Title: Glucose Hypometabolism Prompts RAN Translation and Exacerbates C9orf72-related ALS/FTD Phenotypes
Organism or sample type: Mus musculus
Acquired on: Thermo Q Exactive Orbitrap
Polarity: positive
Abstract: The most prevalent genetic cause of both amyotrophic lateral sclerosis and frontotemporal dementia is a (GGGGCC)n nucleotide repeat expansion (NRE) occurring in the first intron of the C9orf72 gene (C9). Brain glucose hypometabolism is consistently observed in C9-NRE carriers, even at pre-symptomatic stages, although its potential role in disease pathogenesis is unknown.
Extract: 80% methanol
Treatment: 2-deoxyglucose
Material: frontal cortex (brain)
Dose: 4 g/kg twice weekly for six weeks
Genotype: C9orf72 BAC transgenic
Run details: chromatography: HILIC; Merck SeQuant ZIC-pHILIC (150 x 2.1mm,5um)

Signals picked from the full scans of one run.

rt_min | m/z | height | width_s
13.20 | 189.159 | 1.8e7 | 16
13.20 | 364.064 | 5.6e6 | 12
13.22 | 147.076 | 2.4e6 | 94
13.28 | 83.060 | 2.3e6 | 28
13.28 | 278.062 | 7.4e5 | 14
13.30 | 584.087 | 6.9e5 | 14
13.30 | 261.036 | 6.3e5 | 16
13.40 | 130.159 | 1.6e6 | 329
13.51 | 277.102 | 1.8e7 | 14
13.58 | 114.091 | 1.3e6 | 133
13.64 | 83.060 | 1.8e6 | 9
13.71 | 191.138 | 9.8e5 | 17
13.77 | 136.061 | 6.7e5 | 24
13.79 | 613.157 | 1.1e6 | 14
13.84 | 83.060 | 1.7e6 | 5
14.08 | 136.061 | 6.7e5 | 36
14.10 | 238.037 | 7.1e5 | 13
14.10 | 133.097 | 6.0e5 | 18
14.16 | 163.132 | 5.0e6 | 173
14.16 | 161.128 | 3.9e6 | 9
14.16 | 171.149 | 8.4e5 | 41
14.21 | 246.180 | 2.8e6 | 14
14.21 | 171.112 | 1.1e6 | 64
14.21 | 371.314 | 5.5e5 | 669
14.25 | 305.097 | 1.5e7 | 11
14.25 | 327.078 | 6.3e6 | 13
14.25 | 631.168 | 3.5e6 | 10
14.25 | 148.060 | 2.8e6 | 14
14.25 | 343.052 | 7.8e5 | 13
14.35 | 355.017 | 5.0e5 | 13
14.42 | 161.128 | 1.5e7 | 18
14.42 | 144.101 | 2.1e6 | 17
14.42 | 144.982 | 8.8e5 | 177
14.48 | 171.112 | 1.0e6 | 198
14.59 | 444.030 | 5.7e5 | 16
14.63 | 136.061 | 6.2e5 | 35
14.68 | 338.029 | 9.3e5 | 13
14.81 | 171.149 | 7.8e5 | 12
14.96 | 104.070 | 1.5e6 | 160
14.98 | 114.091 | 1.4e6 | 10
14.98 | 114.066 | 1.2e6 | 160
15.01 | 130.086 | 2.6e6 | 8
15.01 | 156.076 | 6.7e5 | 63
15.03 | 171.149 | 8.1e5 | 13
15.05 | 147.112 | 1.6e7 | 17
15.05 | 148.116 | 1.1e6 | 17
15.07 | 130.086 | 2.7e6 | 10
15.14 | 147.076 | 7.3e5 | 5
15.22 | 136.061 | 5.8e5 | 5
15.24 | 147.076 | 8.4e5 | 19
15.46 | 136.061 | 6.6e5 | 20
15.48 | 118.086 | 1.5e6 | 160
15.56 | 175.118 | 5.4e7 | 25
15.58 | 176.116 | 8.0e5 | 25
15.60 | 114.091 | 1.6e6 | 150
15.60 | 171.149 | 1.0e6 | 37
15.60 | 158.153 | 9.0e5 | 198
15.75 | 163.132 | 5.5e6 | 198
15.86 | 112.087 | 7.5e5 | 266
15.91 | 164.136 | 5.0e5 | 537
16.13 | 136.061 | 5.8e5 | 96
16.66 | 105.042 | 6.7e5 | 115
17.32 | 180.159 | 1.6e6 | 472
17.32 | 171.149 | 7.4e5 | 9
17.47 | 171.149 | 7.4e5 | 11
17.50 | 234.076 | 5.0e5 | 88
